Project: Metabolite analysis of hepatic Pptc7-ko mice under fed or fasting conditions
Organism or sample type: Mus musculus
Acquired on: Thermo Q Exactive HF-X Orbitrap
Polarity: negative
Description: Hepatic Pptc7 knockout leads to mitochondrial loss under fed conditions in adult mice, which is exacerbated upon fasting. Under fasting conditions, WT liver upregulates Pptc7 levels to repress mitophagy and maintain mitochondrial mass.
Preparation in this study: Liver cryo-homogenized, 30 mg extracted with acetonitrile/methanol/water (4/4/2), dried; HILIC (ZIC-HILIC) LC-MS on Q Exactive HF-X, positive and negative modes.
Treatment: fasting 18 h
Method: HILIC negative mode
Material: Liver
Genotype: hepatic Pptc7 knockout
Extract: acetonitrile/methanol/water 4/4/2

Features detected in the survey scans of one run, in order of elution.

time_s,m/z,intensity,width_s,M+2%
708,428.0268,6.6e6,3,-
708,162.9392,4.7e6,7,-
708,547.1220,2.8e6,3,11
708,667.0648,1.7e6,4,54
708,196.9444,7.4e5,13,-
708,333.0289,4.1e6,4,-
708,487.1006,3.9e6,4,-
708,585.0779,2.6e6,4,16
708,306.0664,2.4e6,5,-
708,334.0264,1.8e6,5,-
708,742.0698,1.6e6,4,-
708,705.0213,1.4e6,4,60
708,633.1278,8.6e5,3,-
708,620.0208,8.3e5,4,-
708,780.0257,7.6e5,4,-
709,316.0599,2.0e6,3,-
709,114.9354,6.4e5,8,-
709,335.0379,3.4e6,3,-
709,325.0451,2.5e6,3,-
710,687.0576,5.2e6,4,24
710,344.0229,3.3e6,3,-
710,709.0413,8.5e5,4,-
710,85.0034,8.3e5,32,-
710,342.0169,8.1e5,4,-
710,725.0137,3.2e6,4,36
711,156.8868,8.7e5,3,-
711,822.9909,7.4e5,3,-
712,139.9748,1.8e6,5,-
712,292.9241,1.4e6,14,-
713,390.9014,1.0e6,10,-
713,124.0508,7.9e5,4,-
713,157.1162,6.4e6,8,7
713,156.9526,2.2e6,7,-
714,309.0877,2.8e6,4,-
714,157.1203,2.4e6,5,18
714,330.8798,2.3e6,13,24
714,428.8568,1.8e6,10,-
714,384.9995,1.3e6,4,-
714,408.9116,1.2e6,9,-
714,256.9659,3.8e6,10,-
714,646.8768,2.3e6,7,43
714,347.0435,2.2e6,3,9
714,526.8339,8.8e5,8,-
714,355.9464,8.3e5,8,-
714,187.0011,8.3e5,7,-
714,602.8230,7.3e5,9,-
714,355.9195,7.1e5,6,-
714,482.9768,6.8e5,5,-
714,744.8541,6.4e5,7,-
715,159.9645,6.4e6,7,7
715,548.8996,6.3e6,7,33
715,156.9548,3.2e6,10,9
715,289.1156,7.2e5,5,-
715,327.0712,6.6e5,4,-
717,142.9745,6.3e6,12,-
717,434.9482,5.4e6,10,-
717,139.9748,2.6e6,8,10
717,159.9916,2.2e6,12,-
717,255.9713,2.1e6,10,-
717,532.9253,2.1e6,9,-
717,310.9347,1.2e6,10,-
717,436.9461,1.2e6,11,-
717,132.9456,7.9e5,15,-
717,506.8886,7.2e5,9,-
717,252.0392,6.6e5,6,-
718,368.9121,2.0e6,13,-
718,406.8681,1.4e6,11,26
718,116.0246,1.3e6,32,-
718,308.8911,9.5e5,10,-
718,564.8665,9.5e5,11,-
718,504.8454,8.2e5,10,-
718,156.5087,8.0e5,10,-
718,630.9027,7.9e5,9,-
718,428.8784,7.8e5,15,-
718,157.4739,7.6e5,10,-
718,466.8892,1.9e6,11,-
718,466.8350,6.8e5,12,-
719,330.9563,9.4e5,19,-
720,91.0292,9.8e5,6,-
720,141.0455,6.9e5,6,-
721,314.9059,8.8e5,7,-
721,91.0292,1.0e6,6,-
721,156.9523,8.5e5,7,-
722,327.0966,6.7e5,4,-
723,289.1408,2.2e6,4,-
723,516.9513,1.0e6,7,-
723,140.9279,9.0e5,7,-
724,418.9747,4.4e6,7,16
724,141.1274,1.2e6,2,-
724,298.9319,1.1e6,9,-
724,396.9091,6.7e5,6,-
725,141.1233,6.3e6,8,-
725,155.1246,7.2e5,10,-
725,500.9777,2.0e6,7,-
725,154.8759,1.3e6,9,-
725,582.9810,9.0e5,7,-
725,222.8041,7.6e5,7,-
725,278.9865,6.5e5,9,-
726,79.9564,5.3e6,3,-
726,485.0036,3.9e6,5,-
726,374.9198,1.2e6,9,-
726,360.9897,8.5e5,8,-
726,380.9352,7.5e5,7,-
726,456.9233,7.4e5,9,-
726,141.5148,6.4e5,8,-
728,143.9905,6.6e6,10,-
728,127.9957,6.7e5,9,-
728,99.0055,2.0e6,12,-
728,282.9579,1.8e6,7,-
728,181.0089,1.8e6,9,-
728,345.0157,1.7e6,6,-
728,567.0070,1.6e6,6,-
728,263.0127,1.5e6,7,-
728,140.6057,1.2e6,4,-
728,141.4285,1.2e6,7,-
728,440.9490,9.8e5,6,-
728,194.9395,8.9e5,12,-
728,209.0040,8.4e5,7,-
729,469.0295,6.4e6,6,3
729,254.9611,4.8e6,69,-
729,178.9721,4.6e6,14,-
729,551.0331,2.3e6,5,-
729,276.9428,1.5e6,8,-
729,358.9459,1.5e6,7,-
729,260.9759,1.3e6,9,-
729,116.9716,1.1e6,10,-
729,122.0215,1.0e6,12,-
729,364.9608,9.7e5,6,-
729,291.0076,6.8e5,6,-
729,336.9100,6.6e5,15,-
729,336.9632,6.4e5,7,-
729,337.2363,6.5e5,9,-
730,141.1269,2.9e6,5,-
730,91.0292,1.0e6,4,-
731,111.9463,5.0e6,5,-
732,128.0345,9.5e5,36,-
732,182.0430,8.3e5,3,-
732,167.0125,6.8e5,3,-
732,208.9847,6.4e5,9,-
733,148.9695,7.7e5,41,-
736,82.9532,1.9e6,8,-
736,155.9462,1.3e6,5,-
736,76.9690,7.5e5,2,-
737,79.9564,4.1e6,3,-
738,330.9020,1.2e6,86,-
740,387.1178,2.0e6,5,-
741,204.9360,8.5e5,10,-
741,202.9386,1.8e6,12,-
741,154.8760,1.3e6,12,-
741,172.8101,1.2e6,5,-
741,155.1243,8.2e5,3,-
741,173.1026,7.4e5,4,-
744,79.9564,5.1e6,2,-
745,221.0600,2.8e6,7,4
746,337.0013,7.7e5,7,-
746,274.1411,7.1e5,6,-
748,91.0292,1.2e6,19,-
748,124.0008,1.2e6,50,-
748,275.0686,1.3e6,5,-
749,79.9564,4.5e6,4,-
749,96.9751,1.8e6,107,-
750,174.9467,3.7e6,106,-
750,116.0246,1.1e6,40,-
751,84.9502,1.1e6,28,-
752,140.9077,9.5e5,4,-
752,154.8761,9.0e5,4,-
754,82.9532,2.9e6,12,-
754,211.0011,6.8e5,5,-
754,154.9652,6.4e5,23,-
754,218.1395,9.5e5,8,-
755,133.0135,1.6e6,33,-
756,76.9690,9.5e5,19,-
756,141.0477,6.4e5,15,-
757,79.9564,5.5e6,3,-
757,111.9463,2.4e6,3,-
759,140.9856,1.3e6,7,-
763,91.0292,1.2e6,23,-
763,140.9076,9.9e5,3,-
763,172.8099,9.8e5,3,-
764,95.9793,1.1e6,36,-
764,154.8760,1.0e6,3,-
768,76.9690,1.1e6,15,-
769,140.9855,1.4e6,3,-
770,133.0134,2.5e6,3,4
771,222.0147,6.1e6,4,-
771,373.9439,2.2e6,4,11
771,355.9333,1.8e6,4,11
771,313.9771,1.5e6,4,-
771,391.9545,1.3e6,4,-
771,303.0129,9.3e5,3,-
771,237.9886,9.1e5,4,-
771,451.9216,8.8e5,4,-
771,377.9153,8.0e5,4,-
771,296.9658,7.7e5,4,-
771,469.9318,7.1e5,4,-
771,281.0309,6.5e5,3,-
771,155.1250,1.0e6,8,-
771,141.1238,8.7e5,8,-
772,133.0135,1.8e6,12,-
775,79.9564,6.1e6,6,-
775,111.9463,2.9e6,5,-
779,76.9690,1.1e6,9,-
781,84.9502,1.2e6,23,-
781,76.9690,1.1e6,3,-
782,154.0268,1.3e6,5,-
783,95.9793,1.4e6,18,-
783,140.9855,1.1e6,5,-
784,84.9502,1.3e6,5,-
784,154.9670,6.6e5,3,-
784,79.9564,5.0e6,4,-
784,111.9463,2.0e6,5,-
786,120.0375,1.4e6,121,-
787,140.9855,1.1e6,3,-
788,133.0134,1.9e6,7,-
789,79.9564,6.0e6,2,-
790,84.9502,1.4e6,4,-
790,234.9140,9.3e5,114,-
792,79.9564,4.6e6,2,-
793,252.9243,1.8e6,119,-
793,155.0358,7.6e5,26,-
794,111.9463,3.5e6,5,-
794,128.0345,1.3e6,238,-
794,145.0611,9.6e5,2,-
796,133.0134,1.9e6,8,-
796,91.0292,1.3e6,45,-
796,76.9690,1.3e6,14,-
796,116.0246,1.1e6,29,-
797,140.9854,1.2e6,16,-
798,111.9463,3.9e6,2,-
798,172.9158,7.5e5,73,-
800,76.9690,1.1e6,5,-
803,133.0135,1.8e6,13,-
804,84.9503,1.6e6,20,-
805,140.9071,1.1e6,8,-
806,154.8753,2.3e6,8,-
806,172.8091,2.2e6,6,-
806,232.6931,1.2e6,6,-
806,230.0224,9.4e5,6,-
806,141.1236,9.0e5,8,-
806,247.0491,7.3e5,7,-
807,136.9904,2.4e6,60,-
807,76.9690,1.2e6,5,-
810,140.9855,1.1e6,15,-
812,79.9564,6.1e6,3,-
812,111.9464,3.3e6,4,-
814,155.0353,7.5e5,17,-
814,194.9055,1.1e6,137,-
815,133.0135,1.9e6,45,-
816,84.9503,1.6e6,8,-
818,79.9563,3.3e6,2,-
820,130.9565,8.5e5,94,-
821,76.9690,1.3e6,11,-
821,79.9564,4.5e6,6,-
821,136.9351,7.1e5,44,-
823,74.0238,1.1e6,90,-
823,396.8650,9.5e5,248,-
824,172.9980,7.6e5,24,-
825,76.9690,1.2e6,10,-
826,111.9463,2.0e6,7,-
827,116.9277,9.9e5,173,-
827,136.9352,6.6e5,12,-
828,116.0246,1.1e6,52,-
829,79.9564,4.5e6,2,-
829,154.9669,8.0e5,19,-
832,192.0426,6.4e5,7,-
833,172.9172,7.8e5,7,-
834,155.0377,7.0e5,6,-
836,76.9690,1.3e6,7,-
836,335.9027,7.7e5,175,-
837,172.9150,8.0e5,11,-
838,91.0292,1.3e6,62,-
839,336.8988,2.7e6,510,-
840,140.9854,1.3e6,19,-
842,111.9463,2.1e6,8,-
843,79.9564,4.4e6,6,-
843,154.9651,7.8e5,11,-
845,136.9904,2.9e6,44,-
845,173.0005,7.5e5,8,-
846,95.9793,1.4e6,68,-
846,172.9980,8.0e5,7,-
847,155.0376,8.3e5,7,-
847,76.9690,1.4e6,24,-
850,140.9854,1.3e6,4,-
853,84.9502,1.7e6,31,-
853,373.8976,1.6e6,428,-
853,295.9203,1.2e6,411,-
853,155.0356,8.9e5,21,-
853,140.9853,1.1e6,2,-
853,415.9911,7.5e5,7,-
854,78.9581,3.6e6,8,-
855,79.9564,6.4e6,4,-
855,82.9532,5.0e6,261,-
855,111.9463,3.1e6,2,-
855,122.9844,7.6e5,6,-
856,191.0193,7.6e5,91,-
857,84.9502,1.7e6,7,-
857,237.9502,1.7e6,548,-
863,79.9564,5.5e6,5,-
863,120.0375,1.2e6,11,-
863,111.9463,2.5e6,3,-
864,154.9651,9.0e5,34,-
864,172.9149,8.0e5,23,-
867,136.9904,2.8e6,15,-
870,79.9564,3.8e6,3,-
870,111.9463,1.8e6,6,-
871,95.9793,1.6e6,20,-
872,154.9672,8.0e5,22,-
873,134.0464,1.7e6,9,-
874,101.0235,6.5e5,20,-
875,79.9564,6.5e6,4,-
875,111.9462,2.8e6,3,-
876,134.0464,1.5e6,5,-
876,140.9854,1.4e6,24,-
876,120.0375,1.3e6,29,-
877,76.9690,1.3e6,11,-
878,155.0381,6.7e5,4,-
879,155.0366,9.8e5,22,-
879,172.9986,9.0e5,46,-
881,140.9854,1.2e6,7,-
881,76.9690,1.2e6,6,-
882,96.9687,2.3e6,9,-
882,136.9351,8.0e5,73,-
882,173.0005,7.2e5,5,-
883,79.9564,4.3e6,2,-
883,116.0245,9.5e5,22,-
885,84.9502,1.7e6,25,-
886,111.9463,3.5e6,2,-
886,76.9690,1.4e6,5,-
888,95.9792,1.7e6,31,-
888,154.9671,9.0e5,15,-
889,84.9502,1.7e6,8,-
889,116.0245,1.0e6,22,-
889,136.9904,2.8e6,16,-
892,79.9564,3.3e6,3,-
892,111.9463,7.1e5,3,-
892,96.9592,6.4e5,83,-
892,173.0008,7.1e5,11,-
893,76.9690,1.4e6,16,-
893,155.0381,6.6e5,3,-
894,96.9687,2.2e6,18,-
898,154.9673,7.7e5,4,-
900,140.9854,1.5e6,48,-
900,154.9650,9.7e5,15,-
900,91.0292,1.3e6,32,-
901,155.0379,7.7e5,7,-
902,124.0065,4.2e6,11,-
903,88.0394,7.9e5,31,-
908,155.9462,3.1e6,189,-
908,136.9904,2.9e6,14,-
910,172.9150,8.9e5,25,-
911,87.0078,6.4e5,201,-
912,79.9564,5.4e6,3,-
912,84.9502,1.8e6,18,-
912,111.9463,8.9e5,4,-
913,76.9690,1.3e6,9,-
913,130.9565,9.7e5,58,-
914,96.9687,2.1e6,74,-
914,154.9654,9.6e5,25,-
914,101.0235,7.8e5,101,-
916,79.9564,5.6e6,2,-
916,136.9351,9.1e5,8,-
917,76.9690,1.3e6,8,-
918,274.8801,2.4e6,484,-
918,95.9792,1.7e6,24,-
918,120.0375,1.3e6,29,-
918,492.7995,9.8e5,87,-
919,234.9286,2.7e6,495,-
921,111.9463,3.8e6,4,-
921,124.0065,4.3e6,13,-
921,155.0356,1.1e6,15,-
925,76.9689,1.4e6,3,-
925,413.8246,2.0e6,345,-
926,288.9091,3.1e6,239,-
926,111.9463,3.9e6,3,-
927,88.0395,7.4e5,45,-
930,124.0065,4.9e6,9,-
930,352.8575,2.7e6,416,-
930,76.9690,1.4e6,27,-
931,95.9792,1.4e6,3,-
933,172.9164,9.6e5,16,-
935,136.9904,2.9e6,36,-
936,79.9564,4.2e6,4,-
936,111.9463,2.2e6,5,-
937,95.9792,1.7e6,31,-
937,172.8100,3.3e6,47,-
937,155.1286,1.2e6,25,-
937,136.9351,8.2e5,27,-
938,154.9661,9.4e5,21,-
939,448.8464,5.1e6,398,-
939,156.9434,2.1e6,481,-
939,313.8980,1.5e6,412,-
939,474.8414,1.0e6,191,-
941,120.0375,1.4e6,22,-
941,91.0292,1.4e6,9,-
942,111.9463,4.4e6,2,-
943,68.0132,6.9e5,51,-
946,84.9502,1.7e6,34,-
946,209.9338,1.5e6,242,-
949,154.9670,8.5e5,5,-
950,172.9174,7.9e5,5,-
